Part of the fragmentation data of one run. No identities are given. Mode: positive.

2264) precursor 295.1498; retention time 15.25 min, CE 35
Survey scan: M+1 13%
strong (>30%): 249.0197 278.1080
medium (5-30%): 162.9295 180.1326 250.0428 279.1552
weak (<5%): 144.9290 173.0130 232.9197 251.0523

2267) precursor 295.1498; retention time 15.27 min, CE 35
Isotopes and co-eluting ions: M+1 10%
strong (>30%): 249.0444 278.1057
medium (5-30%): 162.9049 180.0786 250.1036 279.2285
weak (<5%): 145.1264 173.0536 232.9201 251.0122

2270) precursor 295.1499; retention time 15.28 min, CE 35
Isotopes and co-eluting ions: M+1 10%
strong (>30%): 249.0876 278.0794
medium (5-30%): 250.0914 279.2097
weak (<5%): 145.0266 163.0089 173.0521 180.0544 232.9035 251.0172

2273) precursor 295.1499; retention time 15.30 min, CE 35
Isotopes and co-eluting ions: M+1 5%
strong (>30%): 249.0423 278.1468
medium (5-30%): 250.0502
weak (<5%): 145.0125 163.0086 173.0542 180.1509 250.9414 277.2540 279.2059

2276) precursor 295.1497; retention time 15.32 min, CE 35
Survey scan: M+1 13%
strong (>30%): 249.0578
medium (5-30%): 250.1036 278.0600
weak (<5%): 162.9353 173.0013 180.1637 251.1807 279.1270

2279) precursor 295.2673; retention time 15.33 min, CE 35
strong (>30%): 249.0755
medium (5-30%): 250.0743 278.0728
weak (<5%): 162.9591 173.0599 180.1624 251.0997 279.1461

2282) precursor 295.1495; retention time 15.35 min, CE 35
strong (>30%): 249.0252
medium (5-30%): 250.0430 278.0262
weak (<5%): 173.0307 251.0496

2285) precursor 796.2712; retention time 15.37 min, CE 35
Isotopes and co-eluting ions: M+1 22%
strong (>30%): 306.9311 364.7402 438.6725 454.6752 496.5960 627.9727 628.6185 760.5157
medium (5-30%): 264.8713 396.8383 420.9712 460.3159 478.8997 570.0965 570.8193 592.0658 758.8478 761.2214

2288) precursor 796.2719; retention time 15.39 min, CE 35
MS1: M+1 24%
strong (>30%): 307.0699 364.9003 496.3390 627.9989 628.8048 760.3971
medium (5-30%): 254.9641 264.9630 322.8932 364.2916 396.8256 403.0615 421.1416 570.8064 586.7266 592.0978 646.6238 724.2748

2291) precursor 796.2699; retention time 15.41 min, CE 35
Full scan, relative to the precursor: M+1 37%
strong (>30%): 364.8522 438.8736 496.4000 627.9365 628.5952 760.3499
medium (5-30%): 265.0049 306.8718 364.1497 396.7841 402.4102 454.7458 478.6666 570.5682 586.5790 706.7010 724.5819 759.1198

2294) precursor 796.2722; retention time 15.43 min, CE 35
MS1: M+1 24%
strong (>30%): 306.8849 364.9144 438.7993 496.7255 628.4872 760.6017
medium (5-30%): 264.9870 364.2673 396.6685 438.0533 454.6800 460.5223 496.0281 570.3731 570.9760 592.6896 627.8572 646.3044

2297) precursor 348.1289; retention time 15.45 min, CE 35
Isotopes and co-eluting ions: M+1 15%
strong (>30%): 150.9988 169.0212
medium (5-30%): 123.0552 170.1223 180.1259 185.9393 330.8507
weak (<5%): 124.1356 152.0775 235.0827 277.0145 294.9473 303.1345 330.2066

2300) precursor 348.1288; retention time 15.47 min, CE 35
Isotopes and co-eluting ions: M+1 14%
strong (>30%): 151.0132 168.9728
medium (5-30%): 123.1027 170.0598 180.0691 186.0110
weak (<5%): 124.1534 152.0971 235.1119 259.0766 277.1132 295.1265 330.2947 330.9399

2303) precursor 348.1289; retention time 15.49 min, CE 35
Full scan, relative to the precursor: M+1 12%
strong (>30%): 168.9926
medium (5-30%): 123.0288 151.0354 170.0117 180.1064 185.9951
weak (<5%): 124.0452 152.1015 235.0254 259.1993 277.0989 295.1306 330.1454 330.8280

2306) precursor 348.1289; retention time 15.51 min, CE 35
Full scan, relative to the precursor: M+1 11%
strong (>30%): 169.0224
medium (5-30%): 123.0219 151.0011 170.0829 180.0566 185.9076
weak (<5%): 124.0642 152.1044 235.0423 258.8647 276.9854 295.0195 330.2242 330.8647

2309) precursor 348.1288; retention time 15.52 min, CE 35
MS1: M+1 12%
strong (>30%): 169.0248
medium (5-30%): 122.9843 151.0117 180.0742 186.0211
weak (<5%): 124.0726 152.0013 169.9913 235.0133 259.0548 295.1269 302.0716

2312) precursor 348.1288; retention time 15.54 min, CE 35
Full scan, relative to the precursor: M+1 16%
strong (>30%): 169.1006
medium (5-30%): 123.0626 150.9447 170.0298 180.0940 185.9887 330.6739
weak (<5%): 152.1066 217.1783 235.0642 259.0287 277.0616 295.1068 301.9959 303.1371 312.8225

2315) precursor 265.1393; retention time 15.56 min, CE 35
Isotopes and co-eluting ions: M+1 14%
strong (>30%): 162.9289 180.0476 248.0154
medium (5-30%): 144.9134 220.8289 249.0474
weak (<5%): 85.0682 127.0938 128.0781 163.9600 181.1800

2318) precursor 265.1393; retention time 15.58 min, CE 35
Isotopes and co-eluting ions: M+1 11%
strong (>30%): 162.8635 180.0517 248.0701
medium (5-30%): 145.0038 220.8618 249.1785
weak (<5%): 84.9985 126.9992 163.9647 181.1322

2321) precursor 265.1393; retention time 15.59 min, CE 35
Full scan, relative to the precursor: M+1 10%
strong (>30%): 162.8387 180.0626 248.0657
medium (5-30%): 145.0208 220.7632 249.1297
weak (<5%): 85.0437 127.1343 181.0305

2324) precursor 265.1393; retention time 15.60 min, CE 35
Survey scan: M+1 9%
strong (>30%): 162.8603 180.0608 248.0473
medium (5-30%): 145.0560 220.7819 249.1717
weak (<5%): 84.9973 127.0363 128.1236 163.8535 181.1774

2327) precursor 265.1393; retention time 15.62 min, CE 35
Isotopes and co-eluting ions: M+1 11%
strong (>30%): 163.0551 180.1370 248.0716
medium (5-30%): 145.0182 220.8819 249.2957
weak (<5%): 84.9567 127.0495 163.9338 181.1568

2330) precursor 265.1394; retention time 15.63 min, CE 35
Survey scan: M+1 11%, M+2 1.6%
strong (>30%): 162.9359 179.9633 248.0691
medium (5-30%): 145.0099 220.7892 249.1720
weak (<5%): 84.9927 127.0917 145.9787 163.9882 181.1008

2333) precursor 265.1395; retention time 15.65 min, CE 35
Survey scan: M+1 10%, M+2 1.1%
strong (>30%): 162.9487 180.0597 248.0424
medium (5-30%): 145.0999 220.8269 249.1819
weak (<5%): 85.0665 126.9993 163.9887 181.1354

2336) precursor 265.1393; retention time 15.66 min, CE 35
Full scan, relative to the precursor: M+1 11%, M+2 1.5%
strong (>30%): 162.9123 180.0090 248.0003
medium (5-30%): 145.0343 220.8940 249.1823
weak (<5%): 84.9878 127.0683 146.0656 164.0653 181.1468

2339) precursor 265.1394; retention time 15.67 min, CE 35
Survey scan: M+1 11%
strong (>30%): 162.8833 180.0713 248.0359
medium (5-30%): 145.0462 220.8843 249.1841
weak (<5%): 84.9679 127.0584 146.0326 163.9787 181.1752

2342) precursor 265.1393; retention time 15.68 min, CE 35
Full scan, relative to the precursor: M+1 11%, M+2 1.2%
strong (>30%): 162.8601 180.0652 248.0482
medium (5-30%): 145.0506 221.0461 249.1454
weak (<5%): 84.9934 97.0874 126.9870 128.0514 146.0813 164.0674 181.1598

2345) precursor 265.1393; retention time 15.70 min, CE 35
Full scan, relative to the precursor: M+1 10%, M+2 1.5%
strong (>30%): 162.8718 180.0261 248.0406
medium (5-30%): 144.9475 181.0620 249.1242
weak (<5%): 84.9750 145.9603 163.9896 220.9342

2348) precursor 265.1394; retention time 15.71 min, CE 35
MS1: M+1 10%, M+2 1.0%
strong (>30%): 162.9822 179.9875 247.9933
medium (5-30%): 144.9722 220.8427 249.0336
weak (<5%): 84.9879 126.9922 164.0741 181.1633

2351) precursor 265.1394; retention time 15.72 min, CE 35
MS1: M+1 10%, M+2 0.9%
strong (>30%): 162.9218 180.0369 248.0366
medium (5-30%): 145.0137 220.7986 249.1674
weak (<5%): 84.9942 127.0250 181.1069

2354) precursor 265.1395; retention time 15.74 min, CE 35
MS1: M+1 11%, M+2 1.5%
strong (>30%): 162.8990 180.0043 248.0171
medium (5-30%): 144.9840 248.9954
weak (<5%): 84.9796 127.0554 146.0580 163.9871 181.0872

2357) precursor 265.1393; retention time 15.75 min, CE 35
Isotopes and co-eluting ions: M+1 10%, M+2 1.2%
strong (>30%): 162.9153 180.0155 248.0456
medium (5-30%): 144.9177 181.1261 220.8923 249.1188
weak (<5%): 85.0269 127.0101 145.9436 163.9619

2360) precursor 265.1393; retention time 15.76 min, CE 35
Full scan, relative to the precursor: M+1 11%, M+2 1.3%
strong (>30%): 162.9337 180.0594 248.0886
medium (5-30%): 145.1112 220.8337 249.1317
weak (<5%): 84.9883 126.8915 164.1000 181.1623

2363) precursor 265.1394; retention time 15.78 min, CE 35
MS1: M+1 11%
strong (>30%): 162.8642 180.0472 248.0311
medium (5-30%): 145.0699 220.8447 249.2283
weak (<5%): 85.0436 127.0480 163.8497 181.1507

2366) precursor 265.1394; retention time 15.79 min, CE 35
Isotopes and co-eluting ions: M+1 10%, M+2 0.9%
strong (>30%): 162.9143 180.0703 248.0555
medium (5-30%): 145.0197
weak (<5%): 84.9794 127.0537 128.0471 181.1701 249.0885

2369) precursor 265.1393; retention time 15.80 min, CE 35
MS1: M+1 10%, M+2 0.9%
strong (>30%): 162.8667 180.1498 248.0512
medium (5-30%): 144.9667 220.9112
weak (<5%): 84.9565 127.0363 128.1000 164.0074 181.1625 249.2168

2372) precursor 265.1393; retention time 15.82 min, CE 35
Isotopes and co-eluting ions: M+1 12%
strong (>30%): 162.8642 180.1699 248.0670
medium (5-30%): 145.0053 220.8328 249.1519
weak (<5%): 85.0299 127.1635 163.8909 181.1161

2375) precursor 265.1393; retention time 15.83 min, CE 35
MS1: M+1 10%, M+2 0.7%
strong (>30%): 162.8977 180.0063 248.0335
medium (5-30%): 144.9733 181.0926 249.1586
weak (<5%): 84.9968 127.0577 164.1070 220.9366

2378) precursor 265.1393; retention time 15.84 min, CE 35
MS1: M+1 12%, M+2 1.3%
strong (>30%): 162.8557 180.0316 248.0612
medium (5-30%): 145.0974 181.1568 220.8576 249.1440
weak (<5%): 85.0245 126.9154 163.8675

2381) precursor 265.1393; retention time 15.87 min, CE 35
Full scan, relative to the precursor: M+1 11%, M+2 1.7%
strong (>30%): 162.8480 180.0365 248.0909
medium (5-30%): 145.0058 220.7925 249.1304
weak (<5%): 84.9734 127.0260 146.0528 163.8904 181.1668

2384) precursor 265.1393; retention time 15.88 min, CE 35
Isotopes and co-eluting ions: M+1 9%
strong (>30%): 162.8961 180.0073 247.9762
medium (5-30%): 145.0705 220.8501 249.0488
weak (<5%): 85.0414 127.1274 128.1380 164.0151 181.0646

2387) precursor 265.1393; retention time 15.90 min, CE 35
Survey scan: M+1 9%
strong (>30%): 162.8938 180.0672 248.0148
medium (5-30%): 144.9771 220.7752 249.1861
weak (<5%): 84.9814 127.0226 163.9140 181.1987 212.0679

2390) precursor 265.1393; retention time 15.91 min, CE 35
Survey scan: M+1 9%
strong (>30%): 162.8963 180.0039 248.0383
medium (5-30%): 145.0913 220.8200
weak (<5%): 84.9730 127.0298 164.0960 181.1179 249.1036

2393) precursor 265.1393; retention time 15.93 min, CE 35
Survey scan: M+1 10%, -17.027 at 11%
strong (>30%): 162.9515 180.0578 248.0638
medium (5-30%): 144.9702 220.9294 249.0374
weak (<5%): 85.0224 127.1081 163.9975 181.1253 219.0993 220.2103

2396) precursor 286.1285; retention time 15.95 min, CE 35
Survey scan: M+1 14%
strong (>30%): 105.9741
medium (5-30%): 268.0190
weak (<5%): 124.1174 250.1210

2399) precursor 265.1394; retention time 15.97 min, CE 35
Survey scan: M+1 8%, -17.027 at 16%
strong (>30%): 162.8820 180.0091 247.9908
medium (5-30%): 144.9979 220.9651 249.1029
weak (<5%): 84.9495 127.0808 164.0210 181.1155 219.2147

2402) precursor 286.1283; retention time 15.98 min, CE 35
strong (>30%): 106.0241
medium (5-30%): 268.1331
weak (<5%): 124.0208 250.1043

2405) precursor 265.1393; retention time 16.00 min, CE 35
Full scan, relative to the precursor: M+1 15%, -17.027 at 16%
strong (>30%): 162.8705 180.0708 248.0997
medium (5-30%): 144.9260 220.9801 247.2108
weak (<5%): 84.9787 97.0667 127.0282 181.0560 219.1670 246.2102 249.1739

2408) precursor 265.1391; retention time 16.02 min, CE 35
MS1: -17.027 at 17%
strong (>30%): 162.9825 180.0016 248.0123
medium (5-30%): 145.0357
weak (<5%): 84.9295 127.0502 128.1527 219.0355 220.2798 221.0379 249.0541

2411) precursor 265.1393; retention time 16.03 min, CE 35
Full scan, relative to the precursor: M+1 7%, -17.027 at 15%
strong (>30%): 162.8553 180.1573 248.1022
medium (5-30%): 144.9712 219.0186 220.9381 249.0703
weak (<5%): 85.0624 103.0325 127.0428 163.9601 181.2033 220.2114 229.0741 246.1615

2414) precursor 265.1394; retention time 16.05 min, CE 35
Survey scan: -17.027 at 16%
strong (>30%): 162.9286 180.1053 248.0171
medium (5-30%): 145.0240 219.1126 247.1648 249.0900
weak (<5%): 85.0954 126.9589 128.0555 163.9971 181.0894 204.9596 222.9315

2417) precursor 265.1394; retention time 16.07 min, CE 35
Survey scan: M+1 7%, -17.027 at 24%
strong (>30%): 162.9855 180.0504 248.1283
medium (5-30%): 145.0049 219.1094 220.9645
weak (<5%): 85.0267 127.0638 181.1682 205.1067 220.2338 246.2628 249.2247

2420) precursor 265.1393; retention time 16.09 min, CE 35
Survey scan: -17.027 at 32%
strong (>30%): 162.9494 180.0205 248.1297
medium (5-30%): 145.0005 219.1857 220.9488 247.2917
weak (<5%): 84.9816 127.0572 181.1473 220.2741 223.0568 224.0420 246.0912 249.0973 252.2693

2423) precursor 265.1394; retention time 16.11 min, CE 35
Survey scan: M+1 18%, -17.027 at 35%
strong (>30%): 162.8791 180.0088 248.1074
medium (5-30%): 145.0806 219.0369 247.1526 249.1734
weak (<5%): 127.1449 173.1985 181.0507 205.0714 218.2589 220.2708 220.9832 246.0530

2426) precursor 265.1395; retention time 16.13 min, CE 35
strong (>30%): 162.8729 180.1254 247.9326
medium (5-30%): 145.0867 220.9113 249.0613
weak (<5%): 85.0090 126.9884 163.8292 181.1264 202.8535 219.1338 229.2197 246.0258

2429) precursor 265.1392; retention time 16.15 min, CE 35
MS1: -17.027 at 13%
strong (>30%): 162.9044 180.0416 248.0815
medium (5-30%): 144.9395 220.8329 246.2505
weak (<5%): 85.0029 97.1053 127.0038 209.0411 218.9529 223.0561 248.9444

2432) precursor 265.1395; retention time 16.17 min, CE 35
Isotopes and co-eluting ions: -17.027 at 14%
strong (>30%): 163.0052 180.0519 248.0809
medium (5-30%): 145.0843 220.9828 247.0287
weak (<5%): 127.1540 144.1402 162.0365 181.1310 207.0437 218.9505 220.2081 234.0662 241.8124 246.1426 249.1685 256.9268

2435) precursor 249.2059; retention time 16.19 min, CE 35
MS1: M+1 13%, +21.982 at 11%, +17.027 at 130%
strong (>30%): 115.0430 173.0154
medium (5-30%): 101.0804 116.9783 174.0447 174.9995 231.0132
weak (<5%): 115.9825 133.0224 158.9986 232.1050 233.1687

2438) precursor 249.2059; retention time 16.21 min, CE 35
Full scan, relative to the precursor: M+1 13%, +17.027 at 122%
strong (>30%): 114.9522 172.9937
medium (5-30%): 116.9908 174.0480 174.9669 230.9378
weak (<5%): 101.0691 115.9468 132.9912 191.1023 232.0736 233.0072

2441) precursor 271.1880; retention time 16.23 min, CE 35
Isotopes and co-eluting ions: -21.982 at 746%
strong (>30%): 253.0046
medium (5-30%): 127.1101 185.0656 225.1448 226.1921 227.1456 229.1092 229.9022 230.9586 235.2662 243.2283 246.9531 250.2963 251.0972 252.2740 254.0144 254.9556
weak (<5%): 227.8625

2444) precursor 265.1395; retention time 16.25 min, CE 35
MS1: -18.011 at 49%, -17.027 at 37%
strong (>30%): 162.9768 180.0521 248.1196
medium (5-30%): 144.9893 218.0637 219.1346 220.9218 246.2903 247.2791
weak (<5%): 85.0296 127.0624 181.1472 191.2025 205.0706 220.2283 222.9646 228.9528 249.1225

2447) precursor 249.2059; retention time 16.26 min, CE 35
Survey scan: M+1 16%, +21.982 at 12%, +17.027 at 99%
strong (>30%): 114.9900 172.9916
medium (5-30%): 101.0642 116.9633 174.0615 174.9833 231.0379
weak (<5%): 115.9737 133.0619 135.1257 191.1706 193.1487 232.0102

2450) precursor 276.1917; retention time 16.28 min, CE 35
strong (>30%): 231.1066
weak (<5%): 235.0115

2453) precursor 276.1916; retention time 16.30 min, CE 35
strong (>30%): 231.1440

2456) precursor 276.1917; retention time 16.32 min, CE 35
strong (>30%): 231.1414
weak (<5%): 232.2306

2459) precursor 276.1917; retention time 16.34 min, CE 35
strong (>30%): 231.1247

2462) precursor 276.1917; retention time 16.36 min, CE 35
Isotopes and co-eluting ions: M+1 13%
strong (>30%): 231.0993
weak (<5%): 232.0472

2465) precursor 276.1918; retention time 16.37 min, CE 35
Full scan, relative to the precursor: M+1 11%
strong (>30%): 231.1121
weak (<5%): 232.2118

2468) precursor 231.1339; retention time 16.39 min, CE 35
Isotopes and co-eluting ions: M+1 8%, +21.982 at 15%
strong (>30%): 213.1272
medium (5-30%): 172.0553 214.1383
weak (<5%): 171.1130

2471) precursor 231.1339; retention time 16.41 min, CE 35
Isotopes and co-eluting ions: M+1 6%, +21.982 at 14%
strong (>30%): 213.0714
medium (5-30%): 172.0343 214.1444
weak (<5%): 171.0653

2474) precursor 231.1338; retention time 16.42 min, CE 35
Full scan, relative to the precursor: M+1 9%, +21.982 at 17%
strong (>30%): 213.1178
medium (5-30%): 172.0494 214.0619
weak (<5%): 171.1147 173.1392

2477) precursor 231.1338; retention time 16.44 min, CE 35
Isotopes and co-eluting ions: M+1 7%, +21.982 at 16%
strong (>30%): 213.0854
medium (5-30%): 172.0731 214.0672
weak (<5%): 171.1354 173.2114

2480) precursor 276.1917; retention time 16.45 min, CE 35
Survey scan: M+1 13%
strong (>30%): 231.1182

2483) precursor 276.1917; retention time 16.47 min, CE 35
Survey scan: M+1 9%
strong (>30%): 231.1262
weak (<5%): 232.2691

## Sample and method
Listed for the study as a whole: Lotus japonicus, blank sample
MS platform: LTQ-FT (Thermo Fisher Scientific)
Sample: tissue: flower; ecotype: MG-20; organism: Lotus japonicus
Dataset: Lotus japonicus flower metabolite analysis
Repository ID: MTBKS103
